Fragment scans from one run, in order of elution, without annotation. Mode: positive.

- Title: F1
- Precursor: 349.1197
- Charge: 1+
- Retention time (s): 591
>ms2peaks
mass=274.1195;height=100
mass=349.1194;height=92
mass=275.1228;height=14
mass=259.0960;height=7
mass=245.0804;height=5
END

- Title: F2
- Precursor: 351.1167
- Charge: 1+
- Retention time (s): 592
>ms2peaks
mass=351.1163;height=100
mass=274.1192;height=90
mass=275.1227;height=10
mass=259.0956;height=7
mass=276.1250;height=6
mass=245.0799;height=5
END

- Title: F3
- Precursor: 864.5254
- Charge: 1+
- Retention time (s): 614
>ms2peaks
mass=819.4706;height=100
mass=328.2233;height=70
mass=581.4700;height=67
mass=671.5822;height=66
mass=207.0063;height=65
mass=363.0605;height=64
mass=681.2285;height=60
mass=736.3677;height=58
mass=138.9967;height=58
mass=576.1967;height=57
mass=115.9438;height=55
mass=145.0569;height=54
END

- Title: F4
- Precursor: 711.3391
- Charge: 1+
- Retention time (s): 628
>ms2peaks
mass=711.3358;height=100
mass=79.0376;height=5
mass=638.3055;height=1
END

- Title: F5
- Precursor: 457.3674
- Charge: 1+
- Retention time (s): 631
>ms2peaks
mass=109.1005;height=100
mass=439.3616;height=87
mass=107.0847;height=66
mass=123.1162;height=63
mass=327.2310;height=62
mass=121.1006;height=60
mass=97.1002;height=53
mass=159.1163;height=40
mass=135.0798;height=38
mass=147.1167;height=38
mass=259.1681;height=38
mass=133.0997;height=38
mass=135.1159;height=38
mass=83.0849;height=37
mass=452.0219;height=37
mass=173.1317;height=36
mass=119.0848;height=36
mass=145.1000;height=36
mass=69.0692;height=34
mass=95.0848;height=34
mass=137.1318;height=34
mass=149.0954;height=34
END

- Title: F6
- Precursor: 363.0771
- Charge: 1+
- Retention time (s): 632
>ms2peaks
mass=363.0768;height=100
mass=348.0534;height=1
END

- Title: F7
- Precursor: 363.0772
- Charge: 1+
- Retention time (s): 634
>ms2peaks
mass=363.0768;height=100
mass=348.0535;height=1
END

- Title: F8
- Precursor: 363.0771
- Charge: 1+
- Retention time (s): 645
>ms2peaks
mass=363.0764;height=100
mass=331.2619;height=1
mass=348.0535;height=1
END

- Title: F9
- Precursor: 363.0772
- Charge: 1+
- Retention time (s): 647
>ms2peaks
mass=363.0765;height=100
mass=348.0526;height=1
mass=331.2620;height=1
END

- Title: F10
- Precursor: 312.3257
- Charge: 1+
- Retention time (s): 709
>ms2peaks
mass=312.3252;height=100
mass=239.1503;height=2
mass=133.0859;height=2
mass=66.9591;height=1
mass=273.8013;height=1
mass=199.1722;height=1
mass=73.0282;height=1
mass=232.9438;height=1
mass=76.0044;height=1
mass=91.0244;height=1
mass=168.9920;height=1
mass=84.0433;height=1
mass=263.7793;height=1
mass=71.9234;height=1
mass=79.0745;height=1
mass=121.0579;height=1
mass=218.0431;height=1
mass=118.0424;height=1
mass=139.8299;height=1
mass=60.9676;height=1
END

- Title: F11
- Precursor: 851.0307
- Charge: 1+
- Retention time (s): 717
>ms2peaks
mass=506.9675;height=100
mass=508.9673;height=76
mass=851.0270;height=49
mass=529.9838;height=24
mass=505.9685;height=17
mass=531.9839;height=17
mass=507.9682;height=12
mass=488.9533;height=6
mass=490.9568;height=5
mass=528.9803;height=4
END

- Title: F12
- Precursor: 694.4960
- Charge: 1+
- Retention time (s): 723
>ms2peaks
mass=551.3270;height=100
mass=495.2642;height=82
mass=607.3895;height=39
mass=439.2023;height=5
mass=663.4517;height=4
END

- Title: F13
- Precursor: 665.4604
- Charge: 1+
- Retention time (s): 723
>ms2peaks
mass=497.2706;height=100
mass=496.2675;height=71
mass=553.3328;height=50
mass=552.3300;height=21
mass=440.2048;height=16
mass=495.2642;height=13
mass=441.2077;height=13
mass=609.3936;height=7
mass=439.1972;height=5
END

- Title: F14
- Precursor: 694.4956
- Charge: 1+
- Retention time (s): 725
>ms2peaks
mass=551.3268;height=100
mass=495.2644;height=84
mass=607.3892;height=38
mass=439.2018;height=6
mass=663.4506;height=6
mass=55.0295;height=4
END

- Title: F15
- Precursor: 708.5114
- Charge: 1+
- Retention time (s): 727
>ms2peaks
mass=551.3260;height=100
mass=495.2640;height=85
mass=607.3885;height=39
mass=439.2028;height=6
mass=663.4517;height=5
mass=55.0289;height=4
END

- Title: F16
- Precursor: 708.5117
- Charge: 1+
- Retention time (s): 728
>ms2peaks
mass=551.3265;height=100
mass=495.2639;height=90
mass=607.3890;height=48
mass=439.2029;height=6
mass=663.4574;height=5
mass=55.0289;height=4
END

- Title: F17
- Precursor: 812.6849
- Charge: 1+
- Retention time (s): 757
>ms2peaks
mass=812.6822;height=100
mass=475.3475;height=31
mass=569.4993;height=24
mass=257.2250;height=2
mass=760.0014;height=2
mass=180.7901;height=2
mass=78.0105;height=2
mass=276.2151;height=2
mass=359.0800;height=2
mass=57.9510;height=2
mass=55.0235;height=2
mass=72.0806;height=2
END

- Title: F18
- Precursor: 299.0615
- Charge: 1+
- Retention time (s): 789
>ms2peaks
mass=282.2781;height=100
mass=158.0788;height=5
mass=109.0157;height=5
mass=102.0291;height=4
mass=144.0315;height=4
mass=69.0841;height=4
END

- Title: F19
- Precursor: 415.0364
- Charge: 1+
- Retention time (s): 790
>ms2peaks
mass=344.9747;height=100
mass=91.0567;height=52
mass=415.0324;height=32
mass=114.0726;height=18
mass=119.0850;height=13
mass=362.9850;height=12
mass=367.9901;height=12
mass=326.9680;height=5
END

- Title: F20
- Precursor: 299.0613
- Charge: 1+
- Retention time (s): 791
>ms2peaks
mass=282.2780;height=100
mass=86.0379;height=5
mass=152.8595;height=5
mass=171.1279;height=4
mass=174.0960;height=4
mass=115.0891;height=4
mass=133.9783;height=4
mass=71.0274;height=4
END

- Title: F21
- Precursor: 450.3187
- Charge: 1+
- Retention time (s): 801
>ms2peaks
mass=360.3224;height=100
mass=450.3169;height=97
mass=358.3067;height=22
mass=404.3149;height=9
mass=50.0351;height=5
END

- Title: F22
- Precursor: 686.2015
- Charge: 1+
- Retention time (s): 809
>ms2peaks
mass=361.0251;height=100
mass=359.0269;height=87
mass=360.0275;height=49
mass=239.0942;height=45
mass=167.0548;height=40
mass=91.0568;height=38
mass=357.0666;height=28
mass=225.0422;height=27
mass=355.0690;height=24
mass=299.0606;height=20
mass=241.0910;height=16
mass=301.0587;height=13
mass=240.0951;height=13
mass=114.0727;height=12
mass=356.0692;height=12
mass=431.0870;height=11
mass=420.9904;height=10
mass=149.0445;height=7
mass=223.0627;height=7
mass=300.0601;height=7
mass=169.0518;height=7
mass=375.0770;height=7
END

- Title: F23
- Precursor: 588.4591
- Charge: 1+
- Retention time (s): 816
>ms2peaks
mass=588.4636;height=100
mass=348.2496;height=23
END

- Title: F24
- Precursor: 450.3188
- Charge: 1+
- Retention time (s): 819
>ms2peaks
mass=360.3223;height=100
mass=450.3173;height=100
mass=358.3068;height=19
mass=404.3112;height=7
END

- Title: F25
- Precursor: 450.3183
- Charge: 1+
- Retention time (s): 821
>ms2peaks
mass=450.3172;height=100
mass=360.3221;height=100
mass=358.3068;height=21
mass=404.3139;height=10
mass=50.0350;height=5
END

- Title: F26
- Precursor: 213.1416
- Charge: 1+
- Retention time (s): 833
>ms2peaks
mass=213.1409;height=100
mass=195.1306;height=24
mass=145.0421;height=22
mass=197.1096;height=9
mass=129.0473;height=8
mass=179.0998;height=4
mass=147.0218;height=3
mass=131.0274;height=3
mass=172.9349;height=1
mass=195.0966;height=1
mass=84.9688;height=1
mass=126.0892;height=1
mass=62.9838;height=1
mass=75.9037;height=1
mass=60.9867;height=1
mass=85.8924;height=1
END

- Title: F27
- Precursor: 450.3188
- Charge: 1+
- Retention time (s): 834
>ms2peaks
mass=360.3223;height=100
mass=450.3171;height=84
mass=358.3062;height=28
mass=404.3114;height=11
END

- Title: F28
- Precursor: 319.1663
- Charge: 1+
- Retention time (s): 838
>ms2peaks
mass=319.1657;height=100
mass=272.8541;height=42
mass=302.8177;height=13
mass=314.8173;height=12
mass=295.8702;height=12
mass=308.8064;height=9
mass=298.8227;height=9
mass=254.8877;height=6
mass=301.8095;height=5
mass=254.8435;height=5
mass=244.8591;height=4
mass=287.8300;height=4
mass=316.8358;height=3
mass=277.9040;height=2
mass=286.8227;height=2
END

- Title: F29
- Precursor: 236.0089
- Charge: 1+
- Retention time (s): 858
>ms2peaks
mass=218.0822;height=100
mass=218.1180;height=86
mass=208.0961;height=62
mass=194.0824;height=44
mass=212.9130;height=42
mass=214.9220;height=38
mass=227.8944;height=38
mass=110.9759;height=38
mass=198.8633;height=38
mass=121.8434;height=37
mass=72.9487;height=32
mass=143.8654;height=32
END

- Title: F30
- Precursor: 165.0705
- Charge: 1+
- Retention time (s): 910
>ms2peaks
mass=165.0692;height=100
mass=137.0592;height=2
mass=147.0801;height=2
mass=137.0951;height=2
mass=119.0848;height=2
mass=123.0431;height=1
mass=123.0792;height=1
mass=109.0640;height=1
mass=147.0441;height=1
mass=141.0655;height=1
END

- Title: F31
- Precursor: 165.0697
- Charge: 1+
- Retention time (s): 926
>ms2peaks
mass=165.0692;height=100
mass=137.0591;height=2
mass=137.0954;height=2
mass=147.0799;height=2
mass=119.0849;height=2
mass=123.0800;height=1
mass=109.0640;height=1
mass=147.0436;height=1
mass=119.0483;height=1
mass=123.0429;height=1
mass=137.0225;height=1
mass=109.1001;height=1
END

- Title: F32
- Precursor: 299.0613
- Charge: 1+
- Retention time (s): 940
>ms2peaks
mass=271.1323;height=100
mass=271.0949;height=91
mass=257.0796;height=78
mass=253.1215;height=74
mass=239.1065;height=70
mass=229.0842;height=69
mass=215.1052;height=64
mass=225.0906;height=63
mass=227.1411;height=53
mass=281.1522;height=50
mass=173.0963;height=50
mass=255.1354;height=49
mass=271.1661;height=48
mass=239.0690;height=46
mass=248.8149;height=46
mass=243.1372;height=46
mass=175.0732;height=45
mass=273.8235;height=44
mass=225.1271;height=44
mass=53.0008;height=42
mass=105.9558;height=40
mass=191.1719;height=40
END

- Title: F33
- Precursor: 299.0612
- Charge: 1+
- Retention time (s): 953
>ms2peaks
mass=281.1183;height=100
mass=239.1074;height=97
mass=271.1340;height=85
mass=281.1541;height=83
mass=253.1232;height=79
mass=253.0851;height=79
mass=253.1589;height=73
mass=227.0707;height=68
mass=197.0973;height=52
mass=281.0831;height=49
mass=144.1490;height=49
mass=169.1004;height=49
mass=221.0794;height=48
mass=257.1154;height=47
mass=125.8890;height=46
mass=196.9162;height=46
mass=229.0865;height=45
mass=154.0627;height=45
mass=181.7852;height=44
mass=123.9615;height=44
mass=225.1272;height=43
mass=122.0148;height=42
END

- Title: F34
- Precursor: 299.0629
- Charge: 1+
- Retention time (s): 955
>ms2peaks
mass=253.1230;height=100
mass=281.1533;height=92
mass=271.1326;height=77
mass=299.0618;height=66
mass=239.1047;height=58
mass=108.8919;height=58
mass=281.1182;height=57
mass=225.1278;height=54
mass=198.8130;height=54
mass=253.0854;height=54
mass=153.8518;height=52
mass=287.0270;height=51
mass=159.0802;height=50
mass=257.1188;height=49
mass=51.0105;height=45
mass=72.0914;height=45
mass=61.9611;height=39
mass=66.0554;height=39
mass=58.9041;height=38
END

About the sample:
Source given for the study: environmental samples
Instrument: LTQ Orbitrap Elite
Method: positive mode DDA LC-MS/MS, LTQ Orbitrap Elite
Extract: PPL solid-phase extraction
Setting: coastal pier, diel sampling
Material: seawater dissolved organic matter
Project: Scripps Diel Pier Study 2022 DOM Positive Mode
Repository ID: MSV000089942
